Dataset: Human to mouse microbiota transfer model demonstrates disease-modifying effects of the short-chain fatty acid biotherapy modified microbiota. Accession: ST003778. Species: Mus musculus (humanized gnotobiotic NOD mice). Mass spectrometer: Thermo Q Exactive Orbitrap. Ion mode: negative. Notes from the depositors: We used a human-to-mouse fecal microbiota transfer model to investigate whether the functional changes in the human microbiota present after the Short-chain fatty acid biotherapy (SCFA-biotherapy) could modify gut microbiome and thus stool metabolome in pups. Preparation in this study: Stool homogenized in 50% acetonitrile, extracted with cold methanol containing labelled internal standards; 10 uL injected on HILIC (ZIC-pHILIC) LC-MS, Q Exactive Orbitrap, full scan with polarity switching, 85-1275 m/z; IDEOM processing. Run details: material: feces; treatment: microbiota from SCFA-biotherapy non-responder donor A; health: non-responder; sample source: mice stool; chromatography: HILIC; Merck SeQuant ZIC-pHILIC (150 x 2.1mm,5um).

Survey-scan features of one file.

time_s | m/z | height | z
628 | 275.103 | 4.9e5 | -
628 | 192.087 | 4.7e5 | -
628 | 282.061 | 2.0e5 | -
629 | 133.050 | 2.4e6 | 1
629 | 396.188 | 1.1e6 | -
629 | 134.049 | 9.8e5 | -
629 | 173.045 | 8.8e5 | -
629 | 285.109 | 8.5e5 | -
629 | 159.535 | 5.8e5 | -
629 | 255.043 | 5.7e5 | 3
629 | 274.047 | 3.5e5 | -
629 | 368.146 | 3.3e5 | -
629 | 351.155 | 2.8e5 | -
629 | 337.140 | 2.7e5 | -
629 | 384.129 | 2.3e5 | -
629 | 268.560 | 2.1e5 | -
630 | 173.056 | 2.7e6 | 1
630 | 205.035 | 1.7e6 | -
630 | 335.134 | 6.6e5 | -
630 | 465.234 | 5.1e5 | -
630 | 87.008 | 3.0e5 | -
630 | 224.984 | 2.6e5 | -
631 | 527.160 | 1.1e6 | -
631 | 361.113 | 8.9e5 | -
631 | 181.572 | 7.3e5 | -
631 | 287.103 | 6.1e5 | -
631 | 357.142 | 5.1e5 | -
631 | 263.065 | 4.7e5 | -
631 | 232.114 | 3.8e5 | -
631 | 141.056 | 3.5e5 | -
631 | 332.016 | 3.3e5 | -
631 | 799.168 | 2.5e5 | -
631 | 123.032 | 2.1e5 | -
632 | 127.040 | 9.0e5 | -
632 | 399.082 | 6.6e5 | 2
632 | 345.080 | 4.4e5 | -
632 | 207.992 | 3.7e5 | -
632 | 186.040 | 3.5e5 | -
632 | 218.111 | 2.9e5 | -
632 | 315.094 | 2.5e5 | -
632 | 399.150 | 2.5e5 | -
632 | 386.132 | 2.5e5 | -
632 | 397.191 | 2.4e5 | -
632 | 249.098 | 2.2e5 | -
633 | 252.099 | 2.5e6 | 1
633 | 283.094 | 1.3e6 | -
633 | 120.050 | 5.3e5 | -
633 | 191.020 | 3.0e5 | -
633 | 223.045 | 2.4e5 | -
633 | 403.123 | 2.4e5 | -
633 | 278.090 | 2.1e5 | -
634 | 199.097 | 4.4e5 | -
634 | 229.108 | 3.2e5 | -
634 | 213.077 | 2.8e5 | -
634 | 528.164 | 2.7e5 | -
634 | 248.017 | 2.7e5 | -
634 | 309.060 | 2.4e5 | -
635 | 331.012 | 2.1e6 | -
635 | 184.061 | 2.0e6 | -
635 | 180.052 | 1.3e6 | -
635 | 537.123 | 1.1e6 | -
635 | 243.017 | 4.5e5 | -
635 | 227.038 | 4.4e5 | -
635 | 441.101 | 3.4e5 | -
635 | 165.003 | 5.5e5 | -
635 | 121.041 | 3.8e5 | -
635 | 367.114 | 3.6e5 | -
635 | 334.113 | 2.9e5 | -
635 | 282.097 | 2.8e5 | -
635 | 171.030 | 2.8e5 | -
635 | 291.091 | 2.7e5 | -
635 | 216.059 | 2.4e5 | -
635 | 278.077 | 2.1e5 | -
636 | 243.123 | 2.5e6 | -
636 | 204.051 | 2.0e6 | -
636 | 307.103 | 6.3e5 | -
636 | 154.062 | 4.7e5 | -
636 | 329.135 | 4.3e5 | -
636 | 276.109 | 4.3e5 | -
636 | 294.099 | 3.3e5 | -
636 | 303.144 | 3.3e5 | -
636 | 224.055 | 3.2e5 | -
636 | 330.118 | 2.5e5 | -
636 | 333.028 | 2.4e5 | -
636 | 330.167 | 2.3e5 | -
637 | 167.002 | 6.9e5 | -
637 | 370.059 | 6.4e5 | -
637 | 161.033 | 5.9e5 | -
637 | 123.056 | 4.9e5 | -
637 | 347.113 | 4.3e5 | -
637 | 538.126 | 4.1e5 | -
637 | 280.028 | 2.3e5 | -
637 | 85.029 | 2.2e5 | -
637 | 435.225 | 2.1e5 | -
638 | 114.056 | 9.6e5 | -
638 | 121.058 | 7.1e5 | -
638 | 273.061 | 5.4e5 | -
638 | 173.093 | 3.4e5 | -
638 | 228.932 | 3.4e5 | -
638 | 339.155 | 3.3e5 | -
